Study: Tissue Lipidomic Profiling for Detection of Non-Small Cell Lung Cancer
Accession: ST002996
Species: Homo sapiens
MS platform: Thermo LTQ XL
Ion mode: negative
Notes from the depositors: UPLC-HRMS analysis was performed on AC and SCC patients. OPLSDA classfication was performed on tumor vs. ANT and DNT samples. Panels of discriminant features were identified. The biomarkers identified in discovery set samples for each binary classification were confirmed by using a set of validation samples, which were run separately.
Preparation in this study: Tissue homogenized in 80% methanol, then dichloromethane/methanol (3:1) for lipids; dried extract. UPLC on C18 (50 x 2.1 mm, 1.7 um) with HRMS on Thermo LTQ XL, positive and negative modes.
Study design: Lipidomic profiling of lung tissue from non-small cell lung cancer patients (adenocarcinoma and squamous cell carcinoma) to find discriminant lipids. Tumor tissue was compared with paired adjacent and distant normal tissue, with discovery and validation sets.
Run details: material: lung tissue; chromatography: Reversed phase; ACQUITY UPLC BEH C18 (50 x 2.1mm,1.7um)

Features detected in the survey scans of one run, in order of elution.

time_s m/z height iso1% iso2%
76 857.4794 3.9e5 - -
76 311.1680 3.7e5 - -
76 859.4822 3.2e5 - -
76 848.4604 2.9e5 - -
76 865.4743 2.7e5 - -
76 537.3188 2.7e5 - -
76 652.3603 2.7e5 - -
76 849.4738 2.7e5 - -
76 625.3340 2.7e5 - -
76 891.4848 2.6e5 - -
76 391.2846 2.5e5 - -
76 819.4975 2.4e5 - -
76 831.4638 2.2e5 - -
76 706.4280 2.1e5 51 -
76 603.3234 2.1e5 - -
76 136.8615 1.9e5 - -
76 479.2813 1.9e5 - -
76 362.2462 1.9e5 - -
76 150.9963 1.9e5 - -
76 570.3192 1.8e5 - -
76 722.3883 1.6e5 - -
76 571.3486 1.6e5 - -
76 690.3623 1.5e5 - -
76 435.2507 1.4e5 - -
76 604.3246 1.4e5 - -
76 790.4494 1.4e5 - -
76 242.1752 1.4e5 - -
76 918.4995 1.3e5 - -
76 119.0234 1.2e5 - -
76 729.4166 1.2e5 - -
76 610.3701 1.1e5 - -
76 667.3068 1.0e5 - -
76 210.0044 9.3e4 - -
77 191.0184 5.2e5 - -
77 158.9740 4.5e5 - -
77 403.2612 4.5e5 - -
77 847.4593 3.0e5 - -
77 875.4902 2.9e5 - -
77 309.1734 2.1e5 - -
77 309.2428 2.1e5 - -
77 962.4937 1.6e5 - -
77 698.4001 1.6e5 - -
77 864.4628 1.5e5 - -
77 715.3653 1.4e5 - -
77 742.4279 1.4e5 - -
77 211.0351 1.4e5 - -
77 727.4001 1.3e5 - -
77 135.9694 1.1e5 - -
77 155.0083 1.1e5 - -
77 188.0088 1.1e5 - -
78 739.3666 3.5e5 42 -
78 643.3798 1.7e5 - -
78 740.4357 1.5e5 - -
78 353.2691 1.3e5 - -
78 731.4324 1.1e5 - -
79 944.9263 1.6e5 - -
79 722.4237 1.5e5 - -
79 871.5162 1.2e5 - -
79 692.3783 1.1e5 - -
81 694.4292 4.5e5 35 -
81 472.3632 2.3e5 - -
81 195.0399 2.1e5 - -
81 487.3662 1.7e5 - -
81 651.3707 1.5e5 - -
81 725.3854 1.4e5 - -
81 514.3848 1.2e5 - -
82 135.0297 4.4e5 - -
83 223.0274 2.0e5 - -
83 842.9378 1.5e5 - -
83 721.4483 9.7e4 - -
84 239.0587 2.9e5 - -
84 529.3732 1.5e5 - -
88 624.3566 3.6e5 - -
88 763.4017 2.8e5 35 -
88 821.5149 1.8e5 - -
89 650.3660 5.3e5 - -
89 655.3805 5.2e5 - -
89 664.3826 5.0e5 - -
89 323.2583 4.6e5 - -
89 832.4611 4.6e5 - -
89 857.4776 3.5e5 - -
89 856.4599 3.4e5 - -
89 507.2717 3.0e5 - -
89 326.2693 2.9e5 - -
89 394.2565 2.9e5 - -
89 547.3215 2.7e5 - -
89 353.1994 2.6e5 - -
89 838.4491 2.6e5 - -
89 407.2559 2.5e5 - -
89 570.3191 2.5e5 - -
89 689.3856 2.4e5 - -
89 518.3238 2.3e5 - -
89 681.3955 2.2e5 - -
89 882.4773 2.2e5 - -
90 783.4630 5.7e5 - -
90 632.3563 5.7e5 36 -
90 814.4502 5.2e5 - -
90 295.2269 5.2e5 - -
90 658.3711 5.1e5 - -
90 791.4692 5.1e5 - -
90 646.3713 5.0e5 - -
90 391.2245 5.0e5 - -
90 375.2296 4.8e5 - -
90 674.4020 4.7e5 - -
90 488.3136 4.7e5 - -
90 236.1044 4.6e5 - -
90 489.3571 4.6e5 - -
90 546.3186 4.6e5 - -
90 778.4506 4.5e5 - -
90 417.2400 4.4e5 - -
90 609.3394 4.1e5 - -
90 439.3418 3.9e5 - -
90 527.2917 3.5e5 - -
90 839.4702 3.5e5 - -
90 744.4444 3.5e5 - -
90 473.3075 3.3e5 - -
90 389.2455 3.3e5 - -
90 885.5082 3.3e5 - -
90 509.3448 3.1e5 - -
90 744.4070 3.1e5 - -
90 899.4919 3.0e5 - -
90 556.3391 3.0e5 - -
90 312.2536 3.0e5 - -
90 700.3826 2.9e5 - -
90 784.4371 2.9e5 - -
90 239.0155 2.8e5 - -
90 742.3925 2.8e5 - -
90 479.3366 2.7e5 - -
90 437.3264 2.6e5 - -
90 807.4634 2.5e5 - -
90 856.4966 2.4e5 - -
90 724.3816 2.2e5 - -
90 720.4441 2.1e5 - -
90 585.3634 2.0e5 - -
90 321.2190 1.9e5 - -
90 495.3084 1.8e5 - -
90 203.0198 1.7e5 - -
91 678.3977 5.8e5 44 -
91 608.3564 5.7e5 - -
91 139.0055 5.7e5 - -
91 929.5017 5.7e5 - -
91 716.4131 5.6e5 - -
91 443.3157 5.6e5 - -
91 872.5279 5.0e5 - -
91 886.5079 5.0e5 42 -
91 726.3969 4.8e5 - -
91 686.3664 4.7e5 - -
91 690.3982 4.6e5 - -
91 746.4233 4.6e5 - -
91 728.4125 4.5e5 - -
91 391.2847 4.4e5 - -
91 136.9977 4.3e5 - -
91 358.2414 4.3e5 - -
91 867.5001 4.3e5 - -
91 352.2848 4.1e5 - -
91 520.3033 4.1e5 - -
91 519.4043 3.9e5 - -
91 626.3445 3.9e5 - -
91 115.9191 3.6e5 - -
91 588.3297 3.6e5 - -
91 656.3557 3.3e5 - -
91 193.0986 3.2e5 - -
91 311.2586 3.2e5 - -
91 770.4593 3.1e5 - -
91 633.3952 2.9e5 - -
91 794.4482 2.9e5 119 -
91 890.5402 2.9e5 - -
91 459.3257 2.8e5 - -
91 492.3087 2.8e5 - -
91 718.4284 2.8e5 - -
91 683.3745 2.5e5 - -
91 565.3331 2.4e5 - -
91 187.0962 2.4e5 - -
91 848.4627 2.3e5 - -
91 668.3548 2.0e5 - -
91 425.2837 2.0e5 - -
92 854.5168 5.7e5 - -
92 666.4011 5.7e5 45 -
92 712.4176 5.7e5 - -
92 835.4940 5.1e5 - -
92 786.4502 5.1e5 48 -
92 574.3497 4.9e5 - -
92 528.3083 4.7e5 - -
92 746.4592 4.6e5 - -
92 853.5054 4.4e5 - -
92 884.4916 4.2e5 - -
92 409.2719 4.2e5 - -
92 644.3547 3.9e5 - -
92 964.5097 3.9e5 - -
92 902.5029 3.8e5 - -
92 564.3668 3.7e5 - -
92 412.3060 3.7e5 - -
92 785.4408 3.6e5 88 -
92 692.4144 3.5e5 - -
92 384.2569 3.4e5 - -
92 675.3865 2.8e5 - -
92 708.3860 2.8e5 - -
92 367.2634 2.8e5 - -
92 865.4831 2.7e5 - -
92 888.4860 2.6e5 - -
92 904.5190 2.6e5 - -
92 768.4441 2.4e5 - -
92 982.5208 2.4e5 - -
92 129.0177 2.3e5 - -
92 337.2048 2.3e5 - -
92 742.4270 2.3e5 - -
92 509.3833 2.2e5 - -
92 830.4446 2.0e5 - -
92 684.4187 2.0e5 - -
93 698.4024 5.3e5 49 -
93 508.3397 5.0e5 - -
93 714.3982 4.3e5 - -
93 535.3990 3.8e5 - -
93 525.3214 3.7e5 - -
93 692.3891 3.5e5 - -
93 596.3580 3.5e5 - -
93 120.0778 3.3e5 - -
93 433.3311 3.2e5 - -
93 682.3707 3.0e5 - -
93 423.2906 2.9e5 - -
93 221.1534 2.8e5 - -
93 457.3158 2.8e5 - -
93 702.4315 2.6e5 - -
93 164.9927 2.2e5 - -
93 266.1505 2.1e5 - -
93 630.3393 2.0e5 - -
95 517.3884 5.0e5 - -
95 469.3164 4.6e5 - -
95 866.4813 4.4e5 - -
95 427.2861 3.1e5 - -
95 714.4326 3.0e5 - -
95 849.4894 2.8e5 - -
95 777.4433 2.8e5 - -
95 646.4069 2.7e5 - -
95 530.3242 2.6e5 - -
95 780.4435 2.6e5 - -
95 624.3870 1.9e5 - -
96 965.5217 4.8e5 44 -
96 465.3575 4.7e5 - -
96 664.4186 4.5e5 - -
96 947.5120 4.5e5 - -
96 963.5070 4.3e5 - -
96 883.4955 4.0e5 - -
96 893.5018 3.9e5 52 -
96 491.3730 3.8e5 - -
96 888.5239 3.8e5 - -
96 370.2947 3.8e5 - -
96 658.4065 3.5e5 - -
96 822.4541 3.5e5 - -
96 863.5111 3.3e5 - -
96 848.5267 3.2e5 - -
96 618.3400 3.0e5 - -
96 696.3865 2.8e5 - -
96 930.5026 2.8e5 - -
96 494.3244 2.8e5 - -
96 451.3420 2.7e5 - -
96 851.4998 2.7e5 - -
96 643.3795 2.7e5 - -
96 377.2454 2.4e5 - -
96 671.4101 2.3e5 - -
96 548.2961 2.0e5 - -
96 830.4802 2.0e5 - -
97 383.3157 5.1e5 - -
97 875.4908 4.3e5 - -
97 592.3613 4.0e5 - -
97 631.3798 3.9e5 - -
97 855.5204 3.7e5 - -
97 399.2675 3.6e5 - -
97 400.2519 3.6e5 - -
97 339.2531 3.2e5 - -
97 873.5317 2.8e5 - -
97 591.4613 2.7e5 - -
97 137.0228 1.9e5 - -
97 874.5079 1.5e5 - -
98 463.2878 4.9e5 - -
98 981.5170 4.8e5 - -
98 616.3969 4.5e5 - -
98 777.9454 4.2e5 - -
98 878.5028 4.1e5 - -
98 688.4160 3.6e5 - -
98 673.3905 3.5e5 - -
98 806.4583 3.5e5 - -
98 786.9506 3.4e5 - -
98 680.3908 3.3e5 - -
98 635.3755 3.3e5 - -
98 309.1734 3.3e5 - -
98 638.4042 3.0e5 64 -
98 608.3913 2.9e5 - -
98 181.0703 2.9e5 - -
98 589.4462 2.7e5 - -
98 683.4110 2.6e5 - -
98 713.4216 2.5e5 - -
98 696.4206 2.0e5 - -
99 694.4060 3.4e5 54 -
99 766.4639 3.2e5 - -
99 732.4437 3.1e5 - -
99 932.5163 2.7e5 - -
99 728.4492 2.2e5 - -
99 651.3850 2.2e5 - -
100 792.4785 5.4e5 - -
100 624.3656 4.8e5 - -
100 838.5209 3.5e5 - -
100 837.5092 3.3e5 - -
100 949.5270 2.9e5 - -
100 573.4510 2.5e5 - -
100 660.4227 1.4e5 - -
100 321.2191 1.4e5 - -
100 760.4764 1.3e5 - -
102 891.5210 3.2e5 52 -
102 402.3002 3.0e5 - -
102 552.3653 2.6e5 - -
102 851.5064 2.0e5 - -
102 337.2743 2.0e5 - -
102 907.5164 1.9e5 - -
103 121.0027 5.4e5 - -
103 489.3029 4.5e5 - -
103 187.9405 3.7e5 - -
103 874.5439 3.1e5 - -
103 129.0177 1.5e5 - -
103 654.4107 1.3e5 - -
103 148.0137 1.1e5 - -
104 730.4650 5.8e5 39 -
104 467.3732 5.0e5 28 -
104 581.3690 2.1e5 - -
104 539.4307 2.1e5 - -
104 386.2726 1.8e5 - -
104 395.2428 1.3e5 - -
104 116.9269 1.1e5 - -
104 666.0585 8.8e4 - -
105 405.2771 3.5e5 - -
105 111.0184 2.0e5 - -
105 340.2847 1.7e5 - -
105 165.0393 9.5e4 - -
106 552.3296 5.2e5 32 -
106 444.3144 2.1e5 - -
106 134.8931 9.5e4 - -
106 233.1537 7.9e4 - -
107 554.3815 5.0e5 34 -
107 135.0298 4.3e5 - -
107 113.9873 1.5e5 - -
107 532.3005 1.5e5 - -
107 756.4805 1.3e5 - -
107 929.6352 1.1e5 - -
109 490.3292 2.1e5 48 -
109 426.3134 1.5e5 - -
109 645.3501 1.5e5 - -
109 582.3766 1.4e5 - -
109 705.3042 1.2e5 - -
110 912.9195 1.5e5 - -
110 667.4165 9.2e4 - -
111 958.9256 3.4e5 27 -
111 898.5446 1.5e5 40 -
111 477.3035 1.5e5 - -
111 465.3574 7.4e4 - -
111 493.2978 6.8e4 - -
111 207.0498 6.3e4 - -
111 204.0041 6.2e4 - -
111 215.0197 5.7e4 - -
111 882.5493 5.0e4 - -
111 224.8024 4.9e4 - -
112 341.3053 3.0e5 - -
112 539.3343 2.8e5 - -
112 722.4608 1.5e5 52 -
112 116.0238 1.5e5 - -
112 494.3240 1.1e5 - -
112 368.3160 8.9e4 - -
112 145.0491 8.4e4 - -
112 934.5667 8.1e4 - -
112 427.2333 7.6e4 - -
112 123.0072 7.1e4 - -
112 505.3321 6.8e4 - -
112 237.0255 5.9e4 - -
112 169.0856 5.5e4 - -
112 177.0041 5.3e4 - -
113 470.3299 1.1e5 - -
114 451.3419 4.3e5 37 -
114 168.0417 1.2e5 - -
114 487.3187 1.1e5 - -
114 577.3439 7.0e4 - -
114 177.8586 5.2e4 - -
116 694.4301 6.3e4 - -
116 178.8575 4.7e4 - -
117 558.3635 3.5e5 30 -
117 541.3730 2.5e5 - -
117 534.3446 1.7e5 - -
117 738.7882 1.1e5 59 -
117 625.3563 1.1e5 - -
117 121.0391 6.5e4 - -
117 157.0141 6.3e4 - -
117 187.0248 5.2e4 - -
118 609.3611 3.5e5 29 -
118 1110.9121 6.6e4 - -
118 157.0501 6.3e4 - -
118 919.5730 6.0e4 - -
118 171.0186 5.3e4 - -
119 239.0275 4.4e4 - -
120 165.0394 4.1e5 - -
120 655.1582 4.0e5 57 30
120 239.0587 1.3e5 - -
120 223.0273 1.1e5 - -
